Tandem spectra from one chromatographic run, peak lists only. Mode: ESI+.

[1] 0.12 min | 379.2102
m/e	Height
112.922	443
149.022	1387
154.933	1449
172.945	756
196.941	1493
198.955	476
214.953	10000
232.965	647
256.964	2615
257.003	1141
257.967	739
258.961	3030
272.911	332
272.972	333
274.977	381
275.013	656
276.958	371
280.096	577
318.987	359
319.007	770
319.024	359

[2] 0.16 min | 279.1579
m/e	Height
98.972	10000
149.016	2786
158.989	6902
159.025	3486
173.042	475
177.000	584
177.035	320
201.037	4615
219.008	894
219.045	1679
219.080	607

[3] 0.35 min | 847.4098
m/e	Height
111.037	336
155.063	3377
173.073	3292
199.091	338
217.097	5524
261.122	1096
316.135	568
327.132	469
345.137	1797
371.146	461
389.165	3816
424.182	862
433.187	10000
434.191	395
477.209	1656
532.223	667
561.229	1937
587.252	483
605.254	2796
640.270	757
649.277	6150
657.796	358
693.300	1890
743.815	626
765.825	1076
774.836	444
777.309	1223
821.304	400
821.343	1658
829.853	1293
838.851	1270
841.377	405

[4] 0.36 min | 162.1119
m/e	Height
57.034	2207
58.064	3188
59.073	1216
60.080	7250
85.026	6484
102.088	5818
103.036	10000

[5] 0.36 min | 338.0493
m/e	Height
71.040	1100
88.065	1968
114.891	544
144.101	714
177.043	10000
179.042	9375
220.021	452
227.854	997
229.843	308
230.810	463
285.045	515

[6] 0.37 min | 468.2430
m/e	Height
112.897	1787
114.894	539
155.070	2318
173.080	4075
202.933	716
217.107	5479
219.034	637
235.117	330
235.125	770
244.781	449
245.962	450
256.058	345
260.759	927
261.123	1218
261.136	696
262.755	931
320.723	1929
323.167	1779
334.699	1182
336.689	790
362.074	410
389.181	1133
394.042	855
433.207	10000
433.315	598
451.213	3823
451.232	1852

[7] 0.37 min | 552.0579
m/e	Height
96.924	1466
112.896	9114
114.894	5267
116.885	1073
212.843	3862
244.778	517
244.798	776
254.857	1056
270.818	3267
274.811	549
286.771	5040
288.775	2811
292.897	566
294.868	568
302.752	1151
304.737	1732
318.719	10000
320.708	2370
371.939	1276
390.710	5556
420.670	2714
436.657	2074
498.791	2956
535.273	2297

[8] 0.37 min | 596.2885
m/e	Height
112.896	10000
114.893	4040
173.073	2006
217.105	3595
222.983	1367
244.792	5489
246.786	2874
262.765	1483
268.826	5647
268.840	2001
276.907	2538
286.776	2066
292.872	3653
292.885	5033
304.746	2928
306.744	1603
322.712	1643
324.714	2198
334.693	2233
338.683	2245
362.708	1743
389.174	1505
416.691	4358
433.204	5079
440.744	2561
462.672	2625
462.724	2625
464.667	8549
498.217	2043
498.693	5448
514.661	1384
536.188	4086
560.107	4330
560.141	2887
561.269	9394
596.293	9628

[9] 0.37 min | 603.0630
m/e	Height
112.895	7368
114.893	5083
136.940	4250
150.975	1659
166.949	3987
210.871	1715
234.917	3362
262.764	2371
268.832	5244
270.827	4087
272.825	2749
274.823	1492
280.900	1697
292.877	3892
294.873	2125
298.881	1556
304.742	2161
306.730	2534
308.849	10000
310.845	1389
320.711	2073
322.715	1617
324.885	1580
332.888	1848
340.699	1869
406.829	1588
422.700	1620
460.686	2174
470.886	1831
484.728	2229
504.687	2852
504.802	4370
504.861	1770
516.651	1918
520.656	2311
528.840	1553

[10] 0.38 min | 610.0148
m/e	Height
112.894	9712
114.892	4092
136.941	4558
200.072	1714
210.870	2651
218.942	2152
234.912	1207
234.925	2708
260.769	1664
262.757	2161
268.830	4216
270.827	2834
270.839	1525
276.899	2118
286.800	1437
292.876	10000
294.871	8965
295.874	3545
308.854	2450
310.859	1709
316.917	3127
336.693	1556
368.815	1746
428.773	2510
429.765	1382
459.886	2079
468.768	1312
474.837	1584
510.756	1370
511.141	2192
511.767	2174
511.944	3018
512.177	1509
524.746	1666
533.679	1120
535.809	1122

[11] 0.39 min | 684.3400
m/e	Height
112.895	3230
114.893	1543
136.939	1609
210.873	1458
218.943	946
234.916	2981
268.828	791
268.842	703
270.829	970
272.824	841
286.805	635
292.875	7988
294.875	2032
296.869	594
308.849	5396
310.846	729
316.918	2842
320.720	631
332.892	2368
340.692	622
390.850	2180
414.898	749
433.207	1626
488.834	7466
504.687	775
504.793	671
504.814	654
526.750	739
536.609	585
586.301	872
586.525	668
586.805	10000
624.258	632
649.292	1630
667.324	613
684.344	3706

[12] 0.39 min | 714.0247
m/e	Height
112.896	3586
114.894	2277
136.940	4460
218.944	1876
234.917	4890
264.757	1229
268.830	1184
270.830	1382
276.903	1593
278.898	1164
292.875	10000
293.885	1338
294.875	4124
295.881	1791
296.879	1331
300.945	1093
308.853	2627
316.918	3945
318.926	1904
332.898	2236
414.907	1094
434.837	945
435.828	1648
459.898	1224
466.761	1088
472.855	1096
512.875	989
516.848	1260
517.833	2656
517.863	1223
533.831	2134
548.790	1062
558.703	1349
562.765	1315
584.708	1096
615.844	1917

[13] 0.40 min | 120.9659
m/e	Height
61.038	2338
61.065	953
79.990	5547
120.963	10000

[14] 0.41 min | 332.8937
m/e	Height
136.941	10000
234.918	5889
332.895	1680

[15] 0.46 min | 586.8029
m/e	Height
112.897	3918
136.942	3203
176.878	1265
210.874	1865
212.843	378
218.943	1791
234.918	2764
270.835	569
292.878	10000
294.933	668
308.846	6514
316.920	1979
324.879	623
332.897	1792
346.932	645
390.836	2637
390.855	2698
406.825	1744
406.930	785
406.951	3079
428.948	358
436.944	362
444.889	912
444.916	365
488.821	9219
488.843	3538
488.893	382
526.905	2482
542.863	302
586.811	9292

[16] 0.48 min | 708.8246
m/e	Height
136.939	3296
136.970	887
176.873	3530
234.922	5508
243.021	1182
316.922	4727
324.168	455
332.818	1844
332.889	1153
332.905	1384
406.806	1530
414.891	3347
414.923	1030
425.131	1564
512.864	4580
512.898	6299
532.834	2334
604.907	1243
610.833	1249
610.855	4375
610.884	3438
648.736	2576
708.834	10000

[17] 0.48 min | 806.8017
m/e	Height
176.875	2163
234.907	2492
332.904	742
392.918	2417
518.864	2777
588.648	3945
610.921	1005
700.599	3227
702.674	1077
710.853	1084
746.689	4442
746.758	2223
746.831	10000
747.121	2223

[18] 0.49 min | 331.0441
m/e	Height
56.967	319
98.976	179
109.989	161
112.894	226
114.894	177
121.009	154
124.007	218
126.021	200
128.001	396
136.939	192
138.023	200
149.024	160
153.034	150
163.053	262
166.948	150
179.048	382
181.029	181
181.063	858
182.012	219
183.045	304
195.042	391
198.001	177
207.045	1547
225.055	2184
227.038	181
232.993	627
243.066	526
251.034	1152
269.046	2335
270.949	4929
287.055	3586
331.047	10000

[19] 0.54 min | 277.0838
m/e	Height
59.063	123
67.053	131
79.058	143
98.976	1995
112.897	540
131.087	184
136.941	125
156.933	268
157.009	330
157.017	837
158.007	336
158.019	202
158.993	135
194.978	224
216.944	236
217.018	236
217.031	867
217.046	236
219.176	950
219.190	158
235.186	615
259.207	258
260.177	345
277.086	10000

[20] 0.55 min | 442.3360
m/e	Height
59.052	1765
117.094	1040
175.133	1772
233.180	1685
291.215	782
367.269	439
382.281	797
405.955	1210
405.968	396
425.315	10000

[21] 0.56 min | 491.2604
m/e	Height
59.057	173
59.065	347
116.100	324
136.946	352
281.008	126
294.934	776
368.977	434
369.002	289
376.255	1095
392.902	895
392.925	149
395.266	299
409.156	3066
409.173	914
428.934	156
428.952	624
430.915	469
430.937	625
431.144	312
431.189	469
491.264	10000

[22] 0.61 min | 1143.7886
m/e	Height
376.260	5684
393.287	10000
751.513	3430
768.538	7925
1143.792	1702

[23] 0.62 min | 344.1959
m/e	Height
59.063	10000
85.030	663
98.985	627
115.057	332
135.045	701
143.048	310
152.061	303
171.047	836
173.055	430
174.991	801
201.057	4258
251.007	778
286.144	9380
327.014	437
327.079	3699
344.196	9692

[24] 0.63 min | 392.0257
m/e	Height
85.030	325
150.026	864
191.109	487
208.043	1271
226.057	972
226.066	618
269.037	1060
270.043	579
270.064	1158
271.928	388
271.944	1356
287.046	398
287.064	1194
288.050	897
288.069	1595
331.038	1680
331.060	1069
332.025	535
332.049	10000
350.985	880
357.269	444
375.218	455
375.250	3591
376.240	456
376.257	1774
376.276	684

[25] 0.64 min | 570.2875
m/e	Height
116.968	1146
195.036	10000
570.284	8916

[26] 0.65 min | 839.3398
m/e	Height
376.260	984
377.251	644
425.136	2622
425.164	355
434.307	793
453.168	10000
463.327	3657
464.333	3469
839.352	1573

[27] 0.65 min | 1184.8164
m/e	Height
434.313	10000
809.564	3572
1184.813	1425

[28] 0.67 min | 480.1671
m/e	Height
116.969	1415
134.981	301
195.037	9326
201.056	461
244.232	426
286.148	2094
303.256	329
398.240	10000
407.092	480
409.329	439
427.320	723
443.916	1002
445.334	1580
463.171	873
463.336	497
463.371	452
480.172	2512

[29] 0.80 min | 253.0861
m/e	Height
59.063	3511
116.968	6338
134.979	523
183.104	462
195.036	10000
253.089	1141

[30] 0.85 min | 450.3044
m/e	Height
98.985	1908
208.954	1210
210.951	1548
320.919	1859
322.916	1483
409.177	318
432.885	10000
433.207	524

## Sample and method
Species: Homo sapiens
Sample: material: blood plasma; time: about 3 weeks, before tenth ECT; clinical group: treatment-resistant depression; treatment: electroconvulsive therapy; method: QTOF positive mode
Title: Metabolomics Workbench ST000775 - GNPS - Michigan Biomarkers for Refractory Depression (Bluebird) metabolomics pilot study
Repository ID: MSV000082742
